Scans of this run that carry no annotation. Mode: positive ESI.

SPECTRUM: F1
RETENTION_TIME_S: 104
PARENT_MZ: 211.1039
mass/charge	intensity
91.052	0.059
109.017	0.047
110.072	0.121
111.083	0.055
114.099	0.049
118.061	0.081
122.084	0.053
132.069	0.064
140.047	0.066
141.058	0.047
156.086	0.040
168.073	1.000
169.069	0.142
181.086	0.055
182.080	0.102
183.092	0.265
184.098	0.108
192.072	0.042
196.065	0.552
196.192	0.045
197.072	0.102
$$$$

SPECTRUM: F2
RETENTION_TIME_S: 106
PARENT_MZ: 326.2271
mass/charge	intensity
70.064	0.036
116.073	0.125
126.059	0.045
172.046	0.032
183.149	0.115
213.126	1.000
214.129	0.111
239.132	0.030
$$$$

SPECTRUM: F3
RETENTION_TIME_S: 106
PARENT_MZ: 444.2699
mass/charge	intensity
70.066	0.095
83.059	0.056
140.074	0.382
147.078	0.109
157.099	0.084
169.066	0.059
173.147	0.066
184.110	0.235
185.097	0.243
185.171	0.072
188.071	0.235
202.117	0.123
212.108	0.184
213.089	0.151
214.088	0.067
215.142	0.895
227.102	0.066
230.116	1.000
231.117	0.128
244.132	0.133
265.134	0.056
408.233	0.062
$$$$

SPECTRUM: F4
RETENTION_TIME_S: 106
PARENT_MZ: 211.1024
mass/charge	intensity
70.068	0.047
91.058	0.068
103.032	0.059
105.041	0.057
107.089	0.064
110.073	0.154
115.095	0.049
139.059	0.086
141.065	0.068
142.059	0.086
144.033	0.088
156.075	0.053
167.078	0.062
168.070	1.000
169.076	0.188
181.069	0.055
182.089	0.205
183.095	0.664
184.097	0.086
196.064	0.494
197.073	0.131
201.070	0.051
$$$$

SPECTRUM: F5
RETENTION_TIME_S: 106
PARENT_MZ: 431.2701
mass/charge	intensity
86.099	0.122
87.100	0.066
120.079	0.073
138.091	0.068
142.119	0.077
146.061	0.214
157.095	0.083
159.094	0.073
181.076	0.088
185.096	0.081
187.136	0.139
188.070	0.383
202.129	0.073
207.058	0.079
215.145	0.077
217.119	1.000
225.067	0.075
244.130	0.090
245.123	0.122
329.161	0.068
332.143	0.158
344.141	0.094
$$$$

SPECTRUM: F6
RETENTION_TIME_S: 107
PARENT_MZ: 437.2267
mass/charge	intensity
70.068	0.063
118.068	0.086
119.053	0.061
136.077	0.446
136.165	0.077
147.107	0.083
148.054	0.054
161.135	0.061
166.083	0.086
181.103	0.074
188.074	0.176
189.075	0.068
194.073	0.054
197.131	0.108
203.105	1.000
204.109	0.158
205.106	0.088
207.116	0.119
208.117	0.061
212.108	0.140
216.053	0.056
229.156	0.077
$$$$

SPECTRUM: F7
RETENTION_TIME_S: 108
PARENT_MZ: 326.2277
mass/charge	intensity
69.074	0.030
70.069	0.103
80.949	0.051
86.098	0.040
91.052	0.036
98.063	0.050
110.071	0.033
116.073	0.088
117.073	0.036
178.003	0.034
183.154	0.083
195.116	0.063
207.107	0.036
211.146	0.087
213.126	1.000
214.125	0.231
215.136	0.050
218.091	0.033
237.145	0.040
239.103	0.034
$$$$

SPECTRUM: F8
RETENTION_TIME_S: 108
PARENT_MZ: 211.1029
mass/charge	intensity
70.065	0.034
98.060	0.032
111.049	0.039
119.053	0.041
154.075	0.063
157.075	0.040
162.107	0.033
167.059	0.064
168.071	0.976
169.071	0.160
172.075	0.034
181.080	0.075
182.081	0.063
183.091	0.428
184.091	0.039
193.080	0.042
195.060	0.030
196.067	1.000
197.070	0.234
$$$$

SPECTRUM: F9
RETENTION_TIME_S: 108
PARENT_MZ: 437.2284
mass/charge	intensity
116.068	0.077
121.086	0.087
136.078	1.000
144.102	0.095
146.064	0.093
160.092	0.079
188.074	0.204
203.104	0.709
204.117	0.085
205.112	0.079
207.116	0.360
208.126	0.103
217.075	0.095
219.108	0.093
235.108	0.079
244.130	0.138
254.145	0.090
262.143	0.093
272.175	0.071
320.135	0.077
326.205	0.127
367.157	0.127
$$$$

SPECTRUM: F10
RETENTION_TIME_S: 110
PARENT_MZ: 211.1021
mass/charge	intensity
168.071	1.000
169.074	0.112
182.086	0.077
183.095	0.325
184.102	0.087
193.084	0.030
196.064	0.323
197.072	0.118
$$$$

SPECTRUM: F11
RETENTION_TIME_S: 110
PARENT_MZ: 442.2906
mass/charge	intensity
70.064	0.061
86.097	0.089
147.079	0.047
184.150	0.034
185.168	0.165
213.091	0.193
229.156	0.049
230.116	1.000
231.121	0.147
244.130	0.121
$$$$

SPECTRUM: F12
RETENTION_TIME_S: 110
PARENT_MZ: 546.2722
mass/charge	intensity
102.057	0.053
142.091	0.059
157.097	0.291
167.087	0.059
169.092	0.059
185.096	0.458
186.095	0.121
187.109	0.254
199.113	0.065
203.104	0.092
215.140	0.264
217.091	0.059
230.115	0.214
231.117	0.078
235.096	0.418
236.094	0.075
244.100	0.074
314.142	0.232
315.137	0.059
332.147	1.000
333.145	0.214
334.146	0.065
$$$$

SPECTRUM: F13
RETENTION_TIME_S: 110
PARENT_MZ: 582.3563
mass/charge	intensity
84.048	0.135
84.085	0.084
129.105	0.897
130.104	0.161
139.104	0.086
195.109	0.202
211.153	0.092
212.108	0.180
215.142	1.000
216.145	0.092
229.149	0.148
239.138	0.077
240.136	0.245
325.227	0.131
343.237	0.251
344.236	0.088
351.167	0.223
368.195	0.148
465.242	0.285
467.245	0.097
536.313	0.079
565.290	0.135
$$$$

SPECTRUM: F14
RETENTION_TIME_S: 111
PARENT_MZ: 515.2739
mass/charge	intensity
127.093	0.137
136.076	0.040
141.103	0.052
148.069	0.059
155.082	0.219
169.099	0.081
185.947	0.049
186.125	0.414
195.069	0.045
205.083	0.178
214.127	0.084
217.079	0.044
238.089	0.043
244.136	0.053
256.141	0.045
263.155	0.052
284.120	0.042
302.136	1.000
303.142	0.221
304.154	0.062
312.191	0.053
349.149	0.044
$$$$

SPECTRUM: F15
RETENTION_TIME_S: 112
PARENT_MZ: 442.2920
mass/charge	intensity
70.067	0.112
86.097	0.134
133.064	0.037
147.078	0.069
185.169	0.113
213.089	0.194
230.116	1.000
231.119	0.114
233.073	0.036
244.131	0.108
$$$$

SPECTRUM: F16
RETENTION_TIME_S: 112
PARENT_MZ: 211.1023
mass/charge	intensity
168.071	1.000
169.074	0.098
182.086	0.059
183.094	0.284
184.099	0.075
193.077	0.032
196.066	0.449
197.069	0.104
$$$$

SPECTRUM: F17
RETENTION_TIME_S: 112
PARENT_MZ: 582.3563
mass/charge	intensity
84.082	0.040
129.106	1.000
165.132	0.054
169.138	0.048
195.080	0.072
212.107	0.057
215.141	0.698
216.142	0.083
217.090	0.040
239.155	0.054
240.133	0.385
241.140	0.116
257.148	0.045
325.241	0.039
326.221	0.071
343.234	0.110
350.182	0.043
351.168	0.112
368.192	0.274
370.192	0.038
465.241	0.190
565.334	0.042
$$$$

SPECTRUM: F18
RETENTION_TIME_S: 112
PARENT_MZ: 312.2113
mass/charge	intensity
70.068	0.051
71.069	0.058
72.083	0.082
116.075	0.049
126.059	0.045
130.062	0.055
146.036	0.051
157.099	0.087
162.099	0.060
169.132	0.213
182.065	0.062
187.087	0.062
197.140	0.062
200.032	0.049
205.139	0.067
213.127	1.000
214.127	0.185
216.100	0.047
227.143	0.060
253.140	0.051
276.005	0.045
304.068	0.045
$$$$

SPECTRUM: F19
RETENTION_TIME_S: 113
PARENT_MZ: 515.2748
mass/charge	intensity
70.068	0.142
141.103	0.118
148.077	0.086
159.070	0.064
169.103	0.220
171.073	0.060
186.123	0.118
189.089	0.056
202.083	0.058
205.088	0.144
211.042	0.062
214.123	0.062
215.132	0.056
237.126	0.126
240.108	0.056
244.129	0.150
268.184	0.066
302.133	1.000
303.141	0.196
365.144	0.060
367.132	0.096
371.198	0.066
$$$$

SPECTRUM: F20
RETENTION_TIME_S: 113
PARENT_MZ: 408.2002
mass/charge	intensity
91.052	0.056
98.060	0.056
107.049	0.039
120.085	0.038
136.077	0.316
148.066	0.072
154.085	0.039
155.084	0.052
156.133	0.057
182.091	0.052
195.069	0.052
197.140	0.047
213.124	0.177
233.132	0.064
245.116	1.000
246.120	0.080
265.103	0.054
266.110	0.044
281.176	0.062
371.714	0.061
376.139	0.041
405.159	0.044
$$$$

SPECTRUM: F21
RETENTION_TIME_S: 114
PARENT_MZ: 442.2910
mass/charge	intensity
70.067	0.132
86.098	0.120
130.054	0.049
133.061	0.070
147.079	0.269
169.136	0.046
173.133	0.092
185.165	0.109
213.093	0.233
227.103	0.060
230.117	1.000
231.119	0.112
233.068	0.067
244.131	0.600
$$$$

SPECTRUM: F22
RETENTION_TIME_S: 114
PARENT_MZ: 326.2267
mass/charge	intensity
70.067	0.158
86.098	0.098
108.054	0.058
116.074	0.165
117.074	0.087
120.085	0.060
144.064	0.070
166.057	0.091
169.037	0.053
169.128	0.093
194.153	0.072
195.087	0.067
196.139	0.060
213.125	1.000
214.132	0.151
219.071	0.065
229.156	0.058
238.109	0.057
244.166	0.077
245.173	0.055
266.163	0.063
302.703	0.055
$$$$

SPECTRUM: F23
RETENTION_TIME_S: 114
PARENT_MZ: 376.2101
mass/charge	intensity
115.082	0.136
125.072	0.134
133.119	0.092
153.102	0.581
155.132	0.090
181.101	0.295
183.150	0.106
199.096	0.108
220.148	0.106
229.152	0.539
230.156	0.141
233.127	0.177
239.141	0.687
240.140	0.092
241.158	0.138
245.093	0.111
248.166	0.147
294.184	0.353
312.192	1.000
313.199	0.129
341.169	0.120
346.795	0.113
$$$$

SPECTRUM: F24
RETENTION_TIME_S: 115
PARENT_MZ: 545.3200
mass/charge	intensity
70.068	0.076
86.098	0.077
119.085	0.158
153.103	0.065
155.084	0.056
171.117	0.156
186.088	0.077
195.077	0.155
199.107	0.125
203.105	0.104
213.084	0.079
215.143	1.000
216.143	0.113
230.116	0.913
231.125	0.120
252.100	0.077
253.080	0.056
285.155	0.056
296.119	0.076
298.181	0.075
316.189	0.337
331.165	0.163
$$$$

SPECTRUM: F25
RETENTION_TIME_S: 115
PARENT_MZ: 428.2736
mass/charge	intensity
86.101	0.038
125.074	0.051
130.064	0.035
131.053	0.041
147.078	0.401
157.137	0.180
158.131	0.037
163.963	0.034
183.148	0.085
186.086	0.049
197.122	0.067
211.136	0.035
216.147	0.060
217.121	0.134
226.121	0.049
227.106	0.244
233.080	0.038
244.131	1.000
245.133	0.112
276.133	0.036
314.181	0.044
358.199	0.036
$$$$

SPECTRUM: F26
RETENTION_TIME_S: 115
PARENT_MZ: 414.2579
mass/charge	intensity
86.098	0.218
101.075	0.085
110.078	0.073
116.068	0.119
130.044	0.117
143.125	0.241
147.078	0.669
148.082	0.119
151.008	0.064
152.069	0.085
187.086	0.064
188.078	0.075
198.135	0.064
211.144	0.077
213.127	0.264
214.126	0.104
215.137	0.062
219.118	0.073
227.099	0.213
244.132	1.000
246.133	0.066
339.085	0.066
$$$$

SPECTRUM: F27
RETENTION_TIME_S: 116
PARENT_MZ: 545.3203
mass/charge	intensity
119.085	0.159
120.085	0.054
140.073	0.041
153.100	0.061
167.118	0.049
171.112	0.066
195.075	0.104
199.108	0.085
202.119	0.054
212.104	0.064
213.091	0.112
215.142	1.000
216.143	0.109
230.116	0.709
231.122	0.074
245.159	0.041
252.100	0.083
264.129	0.041
298.177	0.041
316.194	0.224
317.196	0.044
331.165	0.104
$$$$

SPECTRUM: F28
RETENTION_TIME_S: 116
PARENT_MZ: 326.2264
mass/charge	intensity
70.064	0.103
86.098	0.271
116.073	0.253
128.057	0.059
130.062	0.058
134.098	0.051
141.164	0.070
146.037	0.101
156.086	0.065
162.075	0.072
166.133	0.054
180.067	0.066
190.033	0.086
193.107	0.058
202.120	0.059
213.127	1.000
214.130	0.362
215.137	0.086
222.015	0.065
226.134	0.054
229.155	0.168
264.077	0.066
$$$$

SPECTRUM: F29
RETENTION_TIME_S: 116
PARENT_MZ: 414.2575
mass/charge	intensity
70.068	0.089
86.099	0.061
115.091	0.033
116.075	0.054
130.051	0.095
143.123	0.177
147.080	0.396
155.090	0.033
169.128	0.038
171.149	0.082
198.128	0.040
211.178	0.033
213.124	0.304
214.122	0.043
227.107	0.232
228.115	0.030
244.132	1.000
245.129	0.167
$$$$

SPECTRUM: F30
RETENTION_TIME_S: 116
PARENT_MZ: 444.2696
mass/charge	intensity
86.096	0.063
116.068	0.070
129.105	0.051
130.048	0.115
147.077	0.356
169.132	0.106
173.131	0.302
181.115	0.051
185.092	0.064
185.167	0.057
197.130	0.123
201.123	0.047
213.095	0.106
213.913	0.056
215.145	0.059
227.103	0.249
229.130	0.049
230.115	0.534
231.104	0.195
244.132	1.000
245.141	0.202
289.065	0.048
$$$$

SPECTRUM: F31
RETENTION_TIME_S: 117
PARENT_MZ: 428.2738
mass/charge	intensity
86.097	0.144
125.067	0.053
130.053	0.106
147.080	0.294
148.085	0.070
149.079	0.054
157.067	0.046
157.133	0.078
183.147	0.142
186.086	0.064
197.130	0.110
199.099	0.074
211.142	0.057
217.122	0.333
227.105	0.202
229.163	0.092
244.131	1.000
245.131	0.213
256.989	0.061
270.171	0.040
314.175	0.230
395.164	0.042
$$$$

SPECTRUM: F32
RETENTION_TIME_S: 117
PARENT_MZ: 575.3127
mass/charge	intensity
115.088	0.176
120.080	0.179
121.086	0.135
157.067	0.115
173.135	0.156
199.195	0.115
208.071	0.138
216.101	0.109
217.137	0.603
226.124	0.320
228.121	0.153
234.109	0.135
244.130	0.305
245.128	0.516
314.136	0.193
323.178	0.138
331.163	1.000
332.157	0.205
352.145	0.112
428.215	0.836
429.224	0.297
432.139	0.112
$$$$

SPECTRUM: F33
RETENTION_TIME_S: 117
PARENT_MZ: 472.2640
mass/charge	intensity
70.066	0.186
83.060	0.127
159.089	0.121
173.094	0.184
180.115	0.212
181.103	1.000
182.100	0.155
183.117	0.331
199.103	0.121
208.109	0.904
209.097	0.313
229.125	0.342
244.133	0.192
245.110	0.127
252.097	0.153
255.132	0.113
272.151	0.104
337.147	0.136
338.138	0.260
355.156	0.212
454.223	0.393
455.222	0.158
$$$$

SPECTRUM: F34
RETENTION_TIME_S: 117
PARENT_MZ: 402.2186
mass/charge	intensity
72.083	0.115
101.049	0.074
116.067	0.076
129.105	0.076
133.067	0.076
142.051	0.122
143.124	0.083
155.084	0.070
155.148	0.070
157.099	0.076
159.080	1.000
167.112	0.070
178.046	0.074
187.073	0.437
199.073	0.078
215.143	0.083
227.067	0.089
230.151	0.078
240.129	0.085
241.123	0.107
344.189	0.120
374.177	0.117
$$$$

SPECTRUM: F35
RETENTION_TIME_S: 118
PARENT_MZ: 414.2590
mass/charge	intensity
70.068	0.086
86.098	0.042
130.053	0.138
143.121	0.125
147.079	0.395
172.159	0.035
198.126	0.033
213.127	0.159
214.132	0.049
227.108	0.131
244.132	1.000
245.134	0.148
$$$$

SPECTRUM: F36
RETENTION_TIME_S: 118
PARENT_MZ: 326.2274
mass/charge	intensity
70.067	0.070
71.069	0.074
116.071	0.069
126.060	0.041
129.083	0.037
136.054	0.038
146.037	0.032
167.153	0.032
172.042	0.033
173.055	0.042
177.111	0.032
183.150	0.110
184.152	0.032
190.037	0.058
191.040	0.036
198.135	0.036
211.146	0.065
213.126	1.000
214.129	0.117
219.137	0.041
229.156	0.143
316.123	0.033
$$$$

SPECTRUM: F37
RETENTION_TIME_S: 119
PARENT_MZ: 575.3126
mass/charge	intensity
70.068	0.129
120.085	0.291
167.118	0.134
195.112	0.129
215.164	0.108
216.103	0.165
217.135	0.766
226.122	0.521
234.114	0.330
244.132	0.291
245.130	0.683
246.144	0.098
247.133	0.106
278.075	0.101
314.135	0.134
323.170	0.155
331.168	0.577
332.158	0.167
340.192	0.119
428.214	1.000
429.218	0.193
477.498	0.106
$$$$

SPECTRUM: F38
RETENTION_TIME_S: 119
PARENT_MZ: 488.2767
mass/charge	intensity
70.067	0.099
120.083	0.191
129.066	0.117
147.079	0.157
171.073	0.113
182.044	0.113
198.131	0.086
216.091	0.092
217.137	0.541
226.125	0.157
229.156	0.547
230.166	0.105
240.097	0.208
244.131	0.784
245.129	0.392
246.136	0.109
259.098	0.147
261.126	0.105
324.154	0.084
331.166	0.090
341.184	1.000
343.189	0.099
$$$$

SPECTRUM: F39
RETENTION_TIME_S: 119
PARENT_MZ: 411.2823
mass/charge	intensity
70.067	0.122
84.081	0.042
86.098	0.084
110.078	0.043
116.075	0.070
121.093	0.040
130.051	0.043
143.119	0.114
147.079	0.251
171.154	0.127
188.126	0.043
199.105	0.085
209.029	0.048
213.127	1.000
214.132	0.088
215.142	0.039
235.125	0.042
244.132	0.588
245.127	0.040
275.139	0.065
296.147	0.040
321.666	0.046
$$$$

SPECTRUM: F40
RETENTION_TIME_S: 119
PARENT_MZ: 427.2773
mass/charge	intensity
98.060	0.154
116.075	0.070
129.105	0.076
130.048	0.072
141.073	0.084
169.128	0.070
170.074	0.074
178.139	0.068
183.152	0.202
184.161	0.066
195.123	0.121
200.104	0.074
211.144	0.300
215.142	0.089
217.122	0.698
227.109	0.068
229.156	0.082
234.162	0.076
244.132	0.208
245.123	0.068
314.174	1.000
315.189	0.093
$$$$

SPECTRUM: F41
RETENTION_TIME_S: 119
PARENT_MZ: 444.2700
mass/charge	intensity
70.066	0.090
86.098	0.088
109.064	0.054
130.050	0.137
132.106	0.055
140.990	0.058
141.103	0.052
147.080	0.252
169.136	0.063
173.129	0.419
174.135	0.052
183.151	0.060
185.168	0.118
197.127	0.076
201.127	0.090
213.095	0.084
227.101	0.110
230.112	0.130
231.101	0.496
244.131	1.000
245.134	0.143
247.056	0.076
$$$$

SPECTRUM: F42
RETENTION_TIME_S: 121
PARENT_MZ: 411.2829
mass/charge	intensity
70.066	0.035
116.073	0.057
171.153	0.131
213.126	1.000
214.130	0.111
215.133	0.035
244.128	0.034
$$$$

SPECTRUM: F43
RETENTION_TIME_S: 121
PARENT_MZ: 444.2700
mass/charge	intensity
70.068	0.118
84.046	0.081
86.098	0.146
130.045	0.083
147.080	0.350
154.078	0.055
173.132	0.323
185.166	0.168
196.067	0.073
197.127	0.075
201.111	0.070
213.085	0.121
217.125	0.061
227.109	0.124
229.128	0.063
231.102	0.211
244.132	1.000
245.120	0.199
251.104	0.053
285.187	0.058
294.104	0.065
337.189	0.057
$$$$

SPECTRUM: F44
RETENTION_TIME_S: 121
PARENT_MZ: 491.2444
mass/charge	intensity
120.084	0.188
121.086	0.052
147.080	0.114
171.081	0.178
173.130	0.060
181.091	0.055
182.047	0.537
183.052	0.051
183.151	0.078
196.143	0.050
199.073	0.074
217.134	0.136
218.137	0.064
229.157	1.000
230.158	0.161
244.134	0.378
245.133	0.230
246.049	0.079
263.069	0.167
312.195	0.053
341.186	0.244
342.188	0.065
$$$$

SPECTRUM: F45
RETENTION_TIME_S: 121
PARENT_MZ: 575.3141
mass/charge	intensity
70.071	0.146
120.085	0.453
147.078	0.112
187.111	0.223
195.114	0.124
198.126	0.090
216.103	0.212
217.134	0.772
226.121	0.155
229.156	0.099
234.110	0.204
244.135	0.124
245.134	0.361
246.141	0.124
314.142	0.103
322.122	0.097
323.176	0.122
331.162	0.421
342.181	0.105
411.181	0.097
428.213	1.000
429.215	0.163
$$$$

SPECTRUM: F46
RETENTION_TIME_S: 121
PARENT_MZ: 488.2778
mass/charge	intensity
70.068	0.208
84.046	0.093
120.084	0.150
136.076	0.091
147.080	0.252
182.046	0.288
183.150	0.184
195.123	0.083
215.143	0.149
217.134	0.625
218.147	0.081
229.157	1.000
230.150	0.118
240.095	0.084
244.128	0.577
245.132	0.237
246.045	0.139
263.072	0.086
280.100	0.078
296.128	0.091
341.184	0.873
342.181	0.276
$$$$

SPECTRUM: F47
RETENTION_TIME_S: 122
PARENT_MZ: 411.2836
mass/charge	intensity
70.068	0.108
72.082	0.076
116.075	0.112
171.150	0.174
199.145	0.064
213.125	1.000
214.127	0.107
$$$$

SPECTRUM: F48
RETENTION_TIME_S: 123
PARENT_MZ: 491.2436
mass/charge	intensity
70.070	0.123
128.071	0.123
136.039	0.183
147.080	0.150
154.046	0.113
181.099	0.206
182.043	0.256
201.088	0.110
215.145	0.252
216.139	0.113
217.139	1.000
218.137	0.389
229.155	0.907
244.128	0.472
245.130	0.173
263.070	0.120
263.155	0.120
341.185	0.754
342.184	0.113
345.147	0.133
409.189	0.126
410.194	0.150
$$$$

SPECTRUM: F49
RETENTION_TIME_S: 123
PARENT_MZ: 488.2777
mass/charge	intensity
86.098	0.082
98.060	0.100
120.083	0.215
121.081	0.100
130.055	0.099
147.075	0.135
167.120	0.107
182.046	0.140
189.142	0.062
197.125	0.125
199.069	0.067
209.099	0.074
213.130	0.132
217.135	0.347
227.108	0.181
229.154	0.222
230.142	0.067
244.135	0.655
245.132	0.335
247.129	0.069
258.113	0.081
341.184	1.000
$$$$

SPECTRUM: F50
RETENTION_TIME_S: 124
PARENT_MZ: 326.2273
mass/charge	intensity
70.067	0.200
86.097	0.078
98.067	0.033
116.074	0.181
126.052	0.033
146.027	0.051
172.041	0.074
183.155	0.089
185.159	0.033
190.046	0.030
213.126	1.000
214.129	0.151
215.139	0.075
229.160	0.063
236.117	0.031
$$$$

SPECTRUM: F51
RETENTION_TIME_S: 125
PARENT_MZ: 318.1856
mass/charge	intensity
70.068	0.322
118.061	0.099
120.087	0.167
125.081	0.147
130.066	0.190
147.115	0.170
153.111	0.359
173.135	0.192
199.123	0.134
204.037	0.099
226.152	0.137
227.121	0.438
244.175	0.296
245.130	0.134
246.154	0.116
250.112	0.094
254.132	0.094
255.108	0.139
256.116	0.099
260.063	0.104
300.169	1.000
301.177	0.291
$$$$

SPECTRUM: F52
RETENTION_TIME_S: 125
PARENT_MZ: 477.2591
mass/charge	intensity
86.098	0.087
142.089	0.066
150.053	0.236
151.065	0.266
157.105	0.066
168.069	0.147
186.095	0.073
187.110	0.092
201.125	0.062
213.136	0.094
214.059	0.207
215.132	0.145
229.157	1.000
230.158	0.140
237.127	0.207
238.131	0.085
249.098	0.108
263.065	0.067
282.075	0.062
360.108	0.069
364.220	0.062
378.128	0.443
$$$$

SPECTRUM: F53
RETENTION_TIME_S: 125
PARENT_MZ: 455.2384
mass/charge	intensity
70.066	0.064
84.046	0.111
102.058	0.086
159.070	0.069
159.127	0.058
167.081	0.193
169.139	0.084
181.102	0.062
183.151	0.062
197.130	0.090
198.126	0.111
201.116	0.071
209.102	0.075
213.091	0.116
215.142	1.000
245.117	0.203
249.101	0.068
255.143	0.060
256.131	0.073
264.150	0.062
320.136	0.069
338.138	0.088
$$$$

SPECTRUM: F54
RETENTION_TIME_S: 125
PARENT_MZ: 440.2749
mass/charge	intensity
86.098	0.165
116.074	0.300
167.087	0.357
169.134	0.219
171.076	0.106
181.093	0.093
183.151	0.364
184.112	0.129
195.076	0.289
196.066	0.366
207.052	0.088
211.143	0.352
212.104	1.000
213.093	0.442
214.102	0.124
229.155	0.199
230.118	0.352
286.168	0.131
308.159	0.153
326.201	0.158
327.165	0.508
328.176	0.169
$$$$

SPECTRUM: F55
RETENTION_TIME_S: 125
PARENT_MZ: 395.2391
mass/charge	intensity
70.066	0.090
97.047	0.111
110.074	0.454
130.055	0.098
148.089	0.133
155.094	1.000
167.120	0.127
181.936	0.090
208.104	0.093
211.144	0.249
217.126	0.387
224.157	0.098
227.115	0.106
244.159	0.141
249.105	0.196
266.131	0.536
272.171	0.109
300.159	0.138
339.232	0.117
346.148	0.090
347.152	0.093
368.931	0.090
$$$$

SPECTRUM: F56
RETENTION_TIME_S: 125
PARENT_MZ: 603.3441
mass/charge	intensity
70.069	0.063
71.069	0.044
136.083	0.054
147.083	0.105
169.134	0.124
183.118	0.045
197.135	0.158
203.109	0.080
215.131	0.062
227.108	0.104
233.130	0.144
244.131	1.000
245.133	0.095
259.112	0.046
261.124	0.177
283.182	0.043
358.151	0.048
360.201	0.123
377.191	0.053
407.201	0.127
458.233	0.070
504.250	0.099
$$$$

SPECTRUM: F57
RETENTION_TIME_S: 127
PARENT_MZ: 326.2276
mass/charge	intensity
70.068	0.133
116.075	0.189
146.029	0.036
183.153	0.098
190.035	0.058
213.127	1.000
214.130	0.094
215.137	0.123
229.159	0.117
$$$$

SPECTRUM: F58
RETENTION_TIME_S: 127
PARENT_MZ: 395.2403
mass/charge	intensity
70.064	0.135
110.073	0.474
149.064	0.119
155.096	0.570
181.101	0.135
208.099	0.148
211.148	0.249
217.121	0.513
221.106	0.130
226.127	0.117
227.106	0.135
235.119	0.153
245.136	0.130
246.122	0.127
248.117	0.236
249.104	0.513
266.128	1.000
314.177	0.228
328.142	0.257
334.193	0.168
346.155	0.132
363.189	0.270
$$$$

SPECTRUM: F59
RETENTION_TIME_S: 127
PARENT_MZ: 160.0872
mass/charge	intensity
77.041	0.569
89.038	0.142
90.045	0.118
91.058	0.147
95.061	0.152
105.046	0.334
115.054	0.118
117.061	1.000
118.069	0.745
119.075	0.152
130.070	0.441
132.053	0.128
133.053	0.118
140.053	0.113
142.073	0.152
144.041	0.118
145.061	0.162
$$$$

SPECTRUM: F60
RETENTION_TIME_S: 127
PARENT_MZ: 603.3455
mass/charge	intensity
70.067	0.045
136.083	0.038
147.082	0.079
169.139	0.143
197.131	0.164
227.103	0.108
233.132	0.087
244.132	1.000
245.134	0.088
261.130	0.066
326.183	0.033
360.192	0.050
407.195	0.060
504.243	0.063
$$$$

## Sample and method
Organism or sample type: Pseudomonas aeruginosa
Acquired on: microTOF LC
Study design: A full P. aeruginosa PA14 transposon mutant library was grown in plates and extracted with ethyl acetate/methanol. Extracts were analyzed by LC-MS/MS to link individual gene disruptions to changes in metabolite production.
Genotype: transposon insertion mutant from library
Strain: PA14
Extract: ethyl acetate/methanol
Title: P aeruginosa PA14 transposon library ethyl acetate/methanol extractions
